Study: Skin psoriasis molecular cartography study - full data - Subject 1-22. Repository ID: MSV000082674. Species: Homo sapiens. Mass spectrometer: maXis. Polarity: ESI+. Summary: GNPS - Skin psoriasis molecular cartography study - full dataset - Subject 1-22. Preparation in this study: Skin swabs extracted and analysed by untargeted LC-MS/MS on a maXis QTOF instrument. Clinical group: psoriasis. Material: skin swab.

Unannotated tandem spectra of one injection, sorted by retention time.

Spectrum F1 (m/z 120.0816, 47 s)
mass/charge & Int. \\
120.0811 & 1.00 \\
93.0718 & 0.11 \\

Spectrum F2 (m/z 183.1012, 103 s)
mass/charge & Int. \\
183.0995 & 1.00 \\
159.9686 & 0.14 \\
141.9587 & 0.08 \\
116.0107 & 0.05 \\
113.9594 & 0.05 \\
97.9677 & 0.05 \\
98.0660 & 0.04 \\
128.0687 & 0.04 \\
139.9903 & 0.04 \\
165.0911 & 0.03 \\
160.9712 & 0.03 \\
165.9469 & 0.03 \\

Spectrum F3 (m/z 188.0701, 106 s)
mass/charge & Int. \\
188.0681 & 1.00 \\
84.9575 & 0.14 \\
152.0833 & 0.09 \\
146.0603 & 0.09 \\
141.0022 & 0.08 \\
147.0596 & 0.08 \\
170.0583 & 0.07 \\
171.0989 & 0.04 \\

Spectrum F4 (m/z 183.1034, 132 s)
mass/charge & Int. \\
183.1003 & 1.00 \\
165.0911 & 0.29 \\
159.9680 & 0.11 \\
113.9619 & 0.09 \\
95.0886 & 0.07 \\
110.1062 & 0.07 \\
124.0366 & 0.06 \\
125.0526 & 0.06 \\
125.0633 & 0.06 \\
142.9618 & 0.06 \\
97.9699 & 0.05 \\
147.0823 & 0.05 \\
160.9752 & 0.04 \\
113.0534 & 0.04 \\

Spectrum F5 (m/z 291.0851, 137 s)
mass/charge & Int. \\
139.0385 & 1.00 \\
123.0424 & 0.61 \\
165.0534 & 0.58 \\
207.0699 & 0.33 \\
124.0847 & 0.29 \\
161.0667 & 0.27 \\
179.0672 & 0.27 \\
119.0492 & 0.26 \\
187.0006 & 0.23 \\
206.0888 & 0.21 \\
239.1271 & 0.21 \\
231.0650 & 0.21 \\
124.0455 & 0.19 \\
191.1148 & 0.19 \\

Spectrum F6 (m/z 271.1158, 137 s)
mass/charge & Int. \\
271.1195 & 1.00 \\
228.1106 & 0.25 \\
209.0726 & 0.14 \\
228.0728 & 0.13 \\
240.2280 & 0.12 \\
255.1174 & 0.11 \\
170.0677 & 0.11 \\
206.1235 & 0.10 \\
169.0661 & 0.10 \\
186.0945 & 0.09 \\
211.0775 & 0.09 \\
262.0951 & 0.08 \\
210.0645 & 0.07 \\
253.1137 & 0.05 \\

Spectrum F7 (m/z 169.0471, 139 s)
mass/charge & Int. \\
169.0508 & 1.00 \\
126.0334 & 0.11 \\
141.0533 & 0.07 \\
110.0305 & 0.06 \\
143.0658 & 0.02 \\

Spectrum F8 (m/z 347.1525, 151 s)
mass/charge & Int. \\
211.0732 & 1.00 \\
253.0851 & 0.72 \\
311.1262 & 0.52 \\
293.1113 & 0.50 \\
233.0934 & 0.44 \\
275.1086 & 0.41 \\
186.0911 & 0.28 \\
209.1191 & 0.24 \\
228.0942 & 0.24 \\
237.0918 & 0.24 \\
251.1053 & 0.24 \\
192.0900 & 0.24 \\
231.0746 & 0.23 \\
267.1062 & 0.21 \\

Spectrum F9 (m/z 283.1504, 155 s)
mass/charge & Int. \\
283.1503 & 1.00 \\
265.1434 & 0.17 \\
281.1434 & 0.07 \\
111.0792 & 0.06 \\
249.1600 & 0.05 \\
247.0965 & 0.04 \\
249.0719 & 0.04 \\
206.1014 & 0.04 \\
175.1106 & 0.03 \\
121.1005 & 0.03 \\
265.0863 & 0.03 \\
129.0519 & 0.03 \\
266.1531 & 0.02 \\
229.1230 & 0.02 \\

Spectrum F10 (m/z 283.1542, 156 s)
mass/charge & Int. \\
283.1500 & 1.00 \\
281.1356 & 0.13 \\
265.1406 & 0.12 \\
159.0712 & 0.04 \\
207.1042 & 0.04 \\
129.0622 & 0.03 \\
147.0792 & 0.03 \\
263.1338 & 0.03 \\
213.0171 & 0.03 \\
267.1216 & 0.03 \\
281.1021 & 0.03 \\
229.1225 & 0.03 \\
149.0956 & 0.03 \\
166.0980 & 0.03 \\

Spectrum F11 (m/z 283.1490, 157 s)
mass/charge & Int. \\
283.1504 & 1.00 \\
265.1399 & 0.17 \\
225.1120 & 0.07 \\
154.1012 & 0.04 \\
252.1301 & 0.04 \\
139.0485 & 0.04 \\
281.1302 & 0.04 \\
207.0789 & 0.03 \\
218.0656 & 0.03 \\
169.0883 & 0.03 \\
205.0820 & 0.03 \\
226.1915 & 0.03 \\
247.1256 & 0.03 \\
223.0910 & 0.03 \\

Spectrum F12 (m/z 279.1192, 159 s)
mass/charge & Int. \\
279.1193 & 1.00 \\
125.0941 & 0.16 \\
225.1468 & 0.14 \\
207.0989 & 0.12 \\
167.0032 & 0.10 \\
255.0180 & 0.09 \\
120.0766 & 0.09 \\
234.1606 & 0.09 \\
244.0257 & 0.05 \\

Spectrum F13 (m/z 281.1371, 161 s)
mass/charge & Int. \\
281.1368 & 1.00 \\
265.1495 & 0.25 \\
164.1154 & 0.09 \\
228.0656 & 0.08 \\
264.1512 & 0.08 \\
207.0710 & 0.08 \\
247.2489 & 0.07 \\
154.0616 & 0.07 \\
187.1048 & 0.07 \\
279.1597 & 0.07 \\
251.1193 & 0.06 \\
219.2196 & 0.06 \\
273.0956 & 0.06 \\

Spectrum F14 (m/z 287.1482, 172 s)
mass/charge & Int. \\
213.1131 & 1.00 \\
195.1041 & 0.28 \\
268.1669 & 0.20 \\
221.1054 & 0.20 \\
167.0742 & 0.20 \\
163.0721 & 0.19 \\
244.1174 & 0.17 \\
269.1368 & 0.17 \\
254.0012 & 0.16 \\
216.0733 & 0.16 \\
116.0663 & 0.15 \\
151.0386 & 0.15 \\
235.0814 & 0.15 \\
152.0825 & 0.14 \\

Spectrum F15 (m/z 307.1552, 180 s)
mass/charge & Int. \\
289.1407 & 1.00 \\
158.0508 & 0.65 \\
233.0723 & 0.63 \\
279.0555 & 0.63 \\
107.0815 & 0.55 \\
269.1089 & 0.51 \\
193.0825 & 0.50 \\
180.1462 & 0.50 \\
271.2002 & 0.48 \\
301.0286 & 0.43 \\
201.0000 & 0.42 \\
247.1107 & 0.40 \\
289.1069 & 0.39 \\
151.1082 & 0.38 \\

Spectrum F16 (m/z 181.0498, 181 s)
mass/charge & Int. \\
181.0496 & 1.00 \\
87.0649 & 0.06 \\

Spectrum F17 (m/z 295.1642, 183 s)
mass/charge & Int. \\
295.1619 & 1.00 \\
139.0473 & 0.11 \\
181.0565 & 0.08 \\
183.1053 & 0.07 \\
119.0461 & 0.07 \\
238.0534 & 0.07 \\
135.0468 & 0.07 \\
259.1694 & 0.06 \\
261.1084 & 0.06 \\
285.0634 & 0.06 \\
279.1351 & 0.06 \\
127.0742 & 0.06 \\
171.1036 & 0.05 \\
133.0657 & 0.05 \\

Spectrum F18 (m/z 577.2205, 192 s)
mass/charge & Int. \\
577.2252 & 1.00 \\
291.1260 & 0.07 \\
167.0674 & 0.06 \\
445.1779 & 0.05 \\
160.0781 & 0.05 \\
283.1502 & 0.05 \\
221.0442 & 0.05 \\
263.0294 & 0.05 \\
405.1833 & 0.05 \\
552.1680 & 0.04 \\
366.0830 & 0.04 \\
383.1775 & 0.04 \\
305.1302 & 0.04 \\
181.0522 & 0.04 \\

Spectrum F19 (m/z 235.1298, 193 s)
mass/charge & Int. \\
235.1325 & 1.00 \\
203.0383 & 0.16 \\
147.0535 & 0.15 \\
146.0725 & 0.15 \\
171.1143 & 0.13 \\
191.1361 & 0.12 \\
193.1213 & 0.12 \\
176.1097 & 0.11 \\

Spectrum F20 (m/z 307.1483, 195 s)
mass/charge & Int. \\
307.1527 & 1.00 \\
305.1313 & 0.08 \\
289.1426 & 0.08 \\
143.1054 & 0.04 \\
291.1550 & 0.04 \\
219.1081 & 0.03 \\
273.1425 & 0.03 \\
200.9871 & 0.03 \\
263.0775 & 0.02 \\
291.1988 & 0.02 \\
227.1634 & 0.02 \\
278.1399 & 0.02 \\
289.1747 & 0.02 \\
155.1532 & 0.02 \\

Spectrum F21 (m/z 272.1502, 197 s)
mass/charge & Int. \\
272.1502 & 1.00 \\
251.0874 & 0.13 \\
243.0619 & 0.12 \\
166.9900 & 0.11 \\
169.0802 & 0.10 \\
174.0734 & 0.10 \\
195.0932 & 0.10 \\
261.1358 & 0.10 \\
157.0814 & 0.09 \\
155.9841 & 0.08 \\
173.0646 & 0.08 \\
165.0834 & 0.07 \\
255.1995 & 0.07 \\
140.9959 & 0.07 \\

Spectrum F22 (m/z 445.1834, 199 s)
mass/charge & Int. \\
445.1870 & 1.00 \\
159.0819 & 0.19 \\
167.0404 & 0.17 \\
125.0624 & 0.15 \\
383.2076 & 0.15 \\
169.1174 & 0.14 \\
403.1374 & 0.13 \\
430.3381 & 0.13 \\
369.2161 & 0.12 \\
291.1766 & 0.11 \\
207.1118 & 0.11 \\
411.2256 & 0.10 \\
341.1004 & 0.09 \\
287.0926 & 0.09 \\

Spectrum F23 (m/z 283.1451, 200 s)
mass/charge & Int. \\
239.1106 & 1.00 \\
187.1109 & 0.94 \\
149.0894 & 0.65 \\
125.0990 & 0.63 \\
194.0939 & 0.61 \\
97.0581 & 0.59 \\
249.1507 & 0.52 \\
189.1305 & 0.51 \\
221.0601 & 0.51 \\
163.1115 & 0.49 \\
266.1655 & 0.48 \\
196.0806 & 0.47 \\
118.0706 & 0.45 \\
101.0589 & 0.43 \\

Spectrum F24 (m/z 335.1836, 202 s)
mass/charge & Int. \\
335.1817 & 1.00 \\
333.2180 & 0.13 \\
293.0030 & 0.10 \\
199.0684 & 0.09 \\
249.1089 & 0.07 \\
277.1162 & 0.06 \\
310.0886 & 0.06 \\
317.1920 & 0.06 \\
310.8983 & 0.06 \\
155.0761 & 0.06 \\
223.0901 & 0.05 \\
311.0843 & 0.05 \\
301.1112 & 0.04 \\
280.0271 & 0.04 \\

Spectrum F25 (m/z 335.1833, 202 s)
mass/charge & Int. \\
335.1843 & 1.00 \\
333.1593 & 0.12 \\
245.1511 & 0.12 \\
145.0866 & 0.10 \\
262.1177 & 0.10 \\
249.0753 & 0.10 \\
125.0633 & 0.09 \\
233.1112 & 0.08 \\
288.1056 & 0.07 \\
291.1327 & 0.07 \\
83.0475 & 0.06 \\
151.0981 & 0.06 \\
235.0715 & 0.03 \\
165.1157 & 0.02 \\

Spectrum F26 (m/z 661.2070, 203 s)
mass/charge & Int. \\
181.0494 & 1.00 \\
177.0561 & 0.27 \\
344.1116 & 0.24 \\
343.1017 & 0.24 \\
273.1115 & 0.23 \\
320.1254 & 0.20 \\
305.0479 & 0.16 \\
301.1078 & 0.16 \\
319.1046 & 0.16 \\
309.1471 & 0.15 \\
350.1348 & 0.15 \\
207.0632 & 0.14 \\
336.1741 & 0.14 \\
199.0601 & 0.14 \\

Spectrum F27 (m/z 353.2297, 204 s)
mass/charge & Int. \\
353.2284 & 1.00 \\
351.2140 & 0.27 \\
351.1723 & 0.17 \\
343.1042 & 0.10 \\
189.1157 & 0.10 \\
333.1688 & 0.09 \\
237.1080 & 0.09 \\
139.0788 & 0.07 \\
221.0767 & 0.07 \\
295.1198 & 0.07 \\
155.1047 & 0.07 \\
249.1420 & 0.07 \\
196.0581 & 0.06 \\
347.1944 & 0.06 \\

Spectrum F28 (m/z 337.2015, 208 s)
mass/charge & Int. \\
337.1973 & 1.00 \\
137.0596 & 0.15 \\
318.1659 & 0.13 \\
148.0895 & 0.12 \\
163.0784 & 0.11 \\
242.9827 & 0.11 \\
166.0921 & 0.10 \\
199.0985 & 0.09 \\
277.0771 & 0.08 \\
281.0615 & 0.08 \\
277.1008 & 0.08 \\
335.2201 & 0.08 \\
335.1831 & 0.07 \\
220.0933 & 0.07 \\

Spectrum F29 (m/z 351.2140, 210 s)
mass/charge & Int. \\
351.2122 & 1.00 \\
349.1575 & 0.07 \\
333.2168 & 0.06 \\
349.1975 & 0.06 \\
273.1205 & 0.04 \\
149.0994 & 0.04 \\
249.1792 & 0.04 \\
150.0967 & 0.03 \\
333.1851 & 0.03 \\
213.1108 & 0.03 \\
191.1008 & 0.03 \\
224.1348 & 0.03 \\
305.2355 & 0.03 \\
307.1532 & 0.03 \\

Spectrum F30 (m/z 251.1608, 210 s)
mass/charge & Int. \\
251.1623 & 1.00 \\
153.0604 & 0.23 \\
193.1189 & 0.22 \\
234.1196 & 0.16 \\
166.1292 & 0.14 \\

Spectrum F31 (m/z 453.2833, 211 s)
mass/charge & Int. \\
453.2859 & 1.00 \\
451.2716 & 0.62 \\
451.2267 & 0.20 \\
150.0630 & 0.20 \\
413.1720 & 0.20 \\
226.1563 & 0.18 \\
163.0699 & 0.17 \\
339.0392 & 0.16 \\
435.2670 & 0.16 \\
221.0106 & 0.15 \\
251.1232 & 0.15 \\
227.0891 & 0.15 \\
195.1007 & 0.14 \\
451.1792 & 0.14 \\

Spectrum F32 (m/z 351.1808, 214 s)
mass/charge & Int. \\
351.1773 & 1.00 \\
235.0943 & 0.71 \\
349.1600 & 0.27 \\
335.1839 & 0.23 \\
218.1269 & 0.22 \\
256.9744 & 0.21 \\
333.2061 & 0.21 \\
168.0717 & 0.20 \\
227.0702 & 0.20 \\
293.1489 & 0.20 \\
160.9888 & 0.20 \\
236.0979 & 0.20 \\
277.1043 & 0.19 \\
305.9984 & 0.19 \\

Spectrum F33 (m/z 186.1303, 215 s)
mass/charge & Int. \\
186.1311 & 1.00 \\
163.1127 & 0.66 \\
181.1263 & 0.46 \\
164.1143 & 0.22 \\
177.0536 & 0.17 \\
181.9815 & 0.14 \\
93.0384 & 0.13 \\
145.9268 & 0.13 \\
146.1112 & 0.13 \\
170.0512 & 0.13 \\
99.0661 & 0.13 \\
127.0937 & 0.12 \\
107.0536 & 0.10 \\
149.0934 & 0.10 \\

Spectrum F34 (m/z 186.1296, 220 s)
mass/charge & Int. \\
163.1149 & 1.00 \\
186.1307 & 0.81 \\
145.1055 & 0.29 \\
127.0935 & 0.27 \\
164.1104 & 0.19 \\
121.1008 & 0.16 \\
181.1272 & 0.09 \\
102.9534 & 0.08 \\
165.8056 & 0.05 \\
146.8686 & 0.03 \\

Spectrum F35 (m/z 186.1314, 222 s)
mass/charge & Int. \\
163.1147 & 1.00 \\
186.1310 & 0.64 \\
181.1254 & 0.60 \\
145.0801 & 0.15 \\
145.0983 & 0.14 \\
181.9504 & 0.14 \\
97.0610 & 0.13 \\
115.1169 & 0.12 \\
161.0997 & 0.12 \\
127.0854 & 0.10 \\
97.9909 & 0.10 \\
100.0669 & 0.07 \\

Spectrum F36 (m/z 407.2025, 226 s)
mass/charge & Int. \\
407.2019 & 1.00 \\
251.1272 & 0.49 \\
405.1862 & 0.37 \\
405.2238 & 0.31 \\
99.0419 & 0.15 \\
95.0527 & 0.15 \\
136.0802 & 0.13 \\
223.0921 & 0.12 \\
389.2045 & 0.12 \\
109.0643 & 0.12 \\
189.1084 & 0.12 \\
213.1094 & 0.11 \\
276.2049 & 0.11 \\
279.1622 & 0.11 \\

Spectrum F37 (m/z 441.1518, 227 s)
mass/charge & Int. \\
441.1577 & 1.00 \\
439.2268 & 0.34 \\
439.2746 & 0.17 \\
167.0707 & 0.17 \\
421.1768 & 0.16 \\
227.1685 & 0.15 \\
330.1292 & 0.14 \\
265.0909 & 0.13 \\
165.0536 & 0.12 \\
277.1787 & 0.12 \\
398.2415 & 0.12 \\
89.0568 & 0.11 \\
197.0789 & 0.11 \\
133.0895 & 0.10 \\

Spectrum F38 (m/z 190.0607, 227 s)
mass/charge & Int. \\
175.0454 & 1.00 \\
144.1243 & 0.88 \\
107.0586 & 0.79 \\
160.0592 & 0.71 \\
133.0999 & 0.56 \\
167.0476 & 0.47 \\
167.9855 & 0.47 \\
175.0765 & 0.14 \\

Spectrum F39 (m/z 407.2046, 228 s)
mass/charge & Int. \\
407.2035 & 1.00 \\
251.1257 & 0.43 \\
405.1909 & 0.22 \\
293.1338 & 0.18 \\
279.1562 & 0.09 \\
296.0782 & 0.08 \\
326.1493 & 0.08 \\
173.0908 & 0.07 \\
206.1027 & 0.07 \\
274.1318 & 0.07 \\
223.1363 & 0.07 \\
389.2279 & 0.07 \\
165.0701 & 0.07 \\
375.2031 & 0.07 \\

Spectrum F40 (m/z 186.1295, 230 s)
mass/charge & Int. \\
163.1137 & 1.00 \\
186.1316 & 0.72 \\
181.1251 & 0.43 \\
93.0378 & 0.15 \\
145.1056 & 0.15 \\
139.1152 & 0.09 \\
164.1188 & 0.09 \\
127.0901 & 0.08 \\
146.1109 & 0.08 \\
163.9386 & 0.07 \\
125.0973 & 0.07 \\
182.1223 & 0.06 \\

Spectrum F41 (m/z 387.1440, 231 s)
mass/charge & Int. \\
369.1307 & 1.00 \\
387.1476 & 0.79 \\
305.0789 & 0.70 \\
351.1202 & 0.55 \\
167.0721 & 0.51 \\
357.1289 & 0.49 \\
231.0775 & 0.42 \\
337.1073 & 0.40 \\
319.0955 & 0.40 \\
339.1231 & 0.37 \\
370.1456 & 0.32 \\
183.0955 & 0.31 \\
195.0683 & 0.31 \\
307.0934 & 0.30 \\

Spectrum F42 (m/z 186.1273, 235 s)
mass/charge & Int. \\
163.1145 & 1.00 \\
181.1261 & 0.64 \\
186.1299 & 0.57 \\
182.1269 & 0.15 \\
89.0409 & 0.10 \\
77.0420 & 0.08 \\
99.0808 & 0.07 \\
120.0525 & 0.07 \\
171.1019 & 0.06 \\
164.1098 & 0.06 \\
181.9381 & 0.03 \\

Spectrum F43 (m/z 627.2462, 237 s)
mass/charge & Int. \\
209.0824 & 1.00 \\
177.0548 & 0.30 \\
181.0853 & 0.22 \\
417.1611 & 0.20 \\
210.0877 & 0.19 \\
418.1533 & 0.14 \\
191.0747 & 0.12 \\
387.1689 & 0.11 \\
181.0506 & 0.10 \\
161.0574 & 0.09 \\
237.0747 & 0.09 \\
591.3112 & 0.09 \\
162.0609 & 0.08 \\
263.0936 & 0.08 \\

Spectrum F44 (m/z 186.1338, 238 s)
mass/charge & Int. \\
163.1155 & 1.00 \\
186.1303 & 0.66 \\
181.1246 & 0.33 \\
145.1032 & 0.19 \\
127.0967 & 0.16 \\
146.1014 & 0.11 \\
141.9589 & 0.08 \\
182.1202 & 0.07 \\
135.0875 & 0.07 \\
128.0919 & 0.07 \\
114.9696 & 0.06 \\
164.1158 & 0.06 \\
117.9774 & 0.05 \\

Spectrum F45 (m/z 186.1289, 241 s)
mass/charge & Int. \\
163.1153 & 1.00 \\
186.1316 & 0.86 \\
181.1304 & 0.61 \\
93.0368 & 0.21 \\
164.1124 & 0.15 \\
107.0517 & 0.14 \\
79.0213 & 0.12 \\
89.0405 & 0.10 \\
75.0286 & 0.09 \\
167.1021 & 0.09 \\
145.1011 & 0.09 \\
165.1234 & 0.08 \\
123.1149 & 0.08 \\
127.0975 & 0.04 \\

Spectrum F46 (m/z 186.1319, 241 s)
mass/charge & Int. \\
186.1307 & 1.00 \\
163.1139 & 0.68 \\
181.1266 & 0.25 \\
164.1174 & 0.23 \\
145.1042 & 0.07 \\
127.0970 & 0.06 \\
169.1612 & 0.06 \\
167.1422 & 0.06 \\
121.0519 & 0.05 \\
99.0655 & 0.05 \\
93.0373 & 0.04 \\
167.1054 & 0.04 \\
89.0423 & 0.04 \\
146.1066 & 0.03 \\

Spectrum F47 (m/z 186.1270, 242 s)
mass/charge & Int. \\
163.1145 & 1.00 \\
181.1252 & 0.34 \\
145.1032 & 0.17 \\
164.1176 & 0.17 \\
127.0951 & 0.16 \\
143.0833 & 0.07 \\
151.1091 & 0.07 \\
121.0997 & 0.06 \\
182.1274 & 0.06 \\
115.0450 & 0.05 \\
129.0794 & 0.05 \\
153.0524 & 0.04 \\
77.0044 & 0.04 \\
114.9715 & 0.03 \\

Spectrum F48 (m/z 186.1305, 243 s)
mass/charge & Int. \\
163.1143 & 1.00 \\
186.1301 & 0.82 \\
181.1245 & 0.27 \\
164.1188 & 0.21 \\
127.0929 & 0.09 \\
145.1019 & 0.08 \\
77.0097 & 0.07 \\
163.1389 & 0.06 \\
121.0708 & 0.04 \\
135.0827 & 0.03 \\
163.0140 & 0.02 \\
163.1879 & 0.01 \\

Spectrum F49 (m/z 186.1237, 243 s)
mass/charge & Int. \\
163.1159 & 1.00 \\
181.1255 & 0.37 \\
145.1059 & 0.13 \\
164.1140 & 0.12 \\
127.0942 & 0.07 \\
103.0543 & 0.06 \\
134.0162 & 0.05 \\
79.0208 & 0.05 \\
94.0437 & 0.05 \\
109.1013 & 0.04 \\
163.9375 & 0.04 \\
182.1299 & 0.03 \\
177.0309 & 0.03 \\
128.0786 & 0.02 \\

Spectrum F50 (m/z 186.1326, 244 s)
mass/charge & Int. \\
186.1297 & 1.00 \\
163.1132 & 0.58 \\
181.1236 & 0.32 \\
127.0924 & 0.16 \\
145.1009 & 0.14 \\
164.1166 & 0.09 \\
162.0080 & 0.07 \\
128.0953 & 0.07 \\
182.1257 & 0.06 \\
161.9864 & 0.06 \\
93.0396 & 0.05 \\
162.0726 & 0.05 \\
171.0632 & 0.02 \\

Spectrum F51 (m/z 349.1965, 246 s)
mass/charge & Int. \\
349.1967 & 1.00 \\
190.0934 & 0.22 \\
293.1755 & 0.16 \\
100.0475 & 0.11 \\
286.1856 & 0.11 \\
151.1090 & 0.10 \\
229.0918 & 0.10 \\
289.1836 & 0.10 \\
330.1741 & 0.09 \\
333.1778 & 0.09 \\
347.1733 & 0.09 \\
139.1105 & 0.08 \\
226.0956 & 0.08 \\
173.1178 & 0.08 \\

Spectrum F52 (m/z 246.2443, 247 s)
mass/charge & Int. \\
109.1048 & 1.00 \\
211.1193 & 0.97 \\
151.1097 & 0.92 \\
193.1271 & 0.71 \\
211.1413 & 0.71 \\
187.0796 & 0.62 \\
225.0178 & 0.60 \\
162.9913 & 0.55 \\

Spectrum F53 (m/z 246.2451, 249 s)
mass/charge & Int. \\
246.2421 & 1.00 \\
88.0757 & 0.20 \\
241.0987 & 0.16 \\
171.0771 & 0.13 \\
214.1470 & 0.10 \\
228.2396 & 0.08 \\

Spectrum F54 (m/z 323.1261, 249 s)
mass/charge & Int. \\
281.1227 & 1.00 \\
282.1182 & 0.47 \\
178.0848 & 0.26 \\
323.1285 & 0.25 \\
321.1767 & 0.25 \\
217.1592 & 0.21 \\
180.1438 & 0.20 \\
235.0711 & 0.20 \\
189.1223 & 0.19 \\
137.0639 & 0.18 \\
175.0773 & 0.18 \\
105.0691 & 0.17 \\
221.0966 & 0.16 \\
250.1145 & 0.16 \\

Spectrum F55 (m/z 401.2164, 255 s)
mass/charge & Int. \\
401.2220 & 1.00 \\
227.1288 & 0.52 \\
165.0906 & 0.23 \\
97.0610 & 0.20 \\
385.2220 & 0.20 \\
141.0903 & 0.19 \\
133.9663 & 0.17 \\
305.0417 & 0.17 \\
339.2263 & 0.17 \\
99.0309 & 0.17 \\
151.0759 & 0.17 \\
192.0703 & 0.16 \\
369.2561 & 0.15 \\
263.2032 & 0.15 \\

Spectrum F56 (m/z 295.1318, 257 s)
mass/charge & Int. \\
295.1278 & 1.00 \\
293.1749 & 0.43 \\
275.1687 & 0.41 \\
143.0831 & 0.30 \\
166.1360 & 0.30 \\
185.0910 & 0.30 \\
233.1264 & 0.28 \\
277.1237 & 0.27 \\
111.1151 & 0.26 \\
171.1095 & 0.26 \\
147.1126 & 0.25 \\
107.0524 & 0.23 \\
251.0398 & 0.22 \\
137.0932 & 0.21 \\

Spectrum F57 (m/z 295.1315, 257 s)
mass/charge & Int. \\
277.2178 & 1.00 \\
293.1714 & 0.72 \\
173.1002 & 0.51 \\
207.1016 & 0.44 \\
163.1461 & 0.43 \\
179.1412 & 0.38 \\
179.0814 & 0.35 \\
244.1126 & 0.35 \\
184.1050 & 0.29 \\
279.0896 & 0.29 \\
213.0491 & 0.28 \\
225.0550 & 0.27 \\
159.1194 & 0.27 \\
134.0678 & 0.24 \\

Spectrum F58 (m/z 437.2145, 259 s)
mass/charge & Int. \\
437.2164 & 1.00 \\
435.2669 & 0.81 \\
269.0170 & 0.13 \\
347.2260 & 0.11 \\
231.1003 & 0.11 \\
123.0415 & 0.10 \\
294.1342 & 0.10 \\
191.1054 & 0.10 \\
323.1476 & 0.10 \\
355.2501 & 0.10 \\
282.1796 & 0.09 \\
217.1195 & 0.09 \\
167.1075 & 0.09 \\
384.2890 & 0.09 \\

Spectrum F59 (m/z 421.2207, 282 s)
mass/charge & Int. \\
421.2228 & 1.00 \\
419.2467 & 0.35 \\
233.1181 & 0.27 \\
419.1987 & 0.18 \\
211.0950 & 0.12 \\
174.0704 & 0.12 \\
179.1039 & 0.12 \\
151.0742 & 0.11 \\
93.0708 & 0.10 \\
99.0438 & 0.09 \\
359.1981 & 0.09 \\
205.1164 & 0.09 \\
387.0779 & 0.09 \\
405.4253 & 0.09 \\

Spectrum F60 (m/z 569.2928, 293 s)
mass/charge & Int. \\
569.2922 & 1.00 \\
567.3183 & 0.14 \\
177.1339 & 0.12 \\
251.1268 & 0.12 \\
155.1060 & 0.11 \\
449.0472 & 0.10 \\
256.1462 & 0.09 \\
195.1036 & 0.09 \\
249.1063 & 0.08 \\
415.2278 & 0.08 \\
199.0650 & 0.08 \\
267.1643 & 0.08 \\
455.2067 & 0.08 \\
485.0410 & 0.08 \\
